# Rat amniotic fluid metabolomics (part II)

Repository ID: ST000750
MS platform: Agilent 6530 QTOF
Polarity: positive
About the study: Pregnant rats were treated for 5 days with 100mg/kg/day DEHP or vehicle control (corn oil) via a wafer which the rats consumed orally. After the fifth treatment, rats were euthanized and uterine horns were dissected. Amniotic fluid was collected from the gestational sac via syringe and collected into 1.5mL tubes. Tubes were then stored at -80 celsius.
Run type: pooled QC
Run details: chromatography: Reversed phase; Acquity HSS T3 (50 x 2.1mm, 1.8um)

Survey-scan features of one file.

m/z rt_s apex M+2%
184.986 1555 5.5e4 -
821.648 1556 5.1e4 -
641.514 1561 9.7e5 10
909.719 1562 4.5e4 22
168.983 1563 3.3e4 -
832.664 1564 3.7e4 24
641.680 1568 7.6e4 -
143.965 1570 5.7e4 -
185.002 1574 5.7e4 -
84.953 1575 1.1e5 -
920.006 1575 4.2e4 -
168.995 1576 3.6e4 -
591.646 1577 1.7e5 8
809.881 1580 1.4e5 14
787.891 1580 6.9e4 15
413.397 1581 4.4e4 -
426.319 1587 1.3e5 -
813.685 1588 2.9e5 14
832.654 1588 5.0e4 -
835.667 1590 2.8e5 15
617.515 1594 8.3e5 9
577.521 1594 3.7e4 10
143.959 1598 5.6e4 -
835.666 1604 1.9e5 14
426.319 1604 5.7e4 -
643.529 1612 5.3e5 10
711.571 1616 9.9e4 14
687.571 1625 6.1e4 -
184.986 1627 5.3e4 -
168.983 1634 3.5e4 -
727.565 1640 9.2e4 14
670.612 1652 4.0e4 15
727.565 1656 5.1e4 17
687.571 1662 1.2e5 12
645.545 1689 1.4e5 12
84.960 1718 1.2e5 -
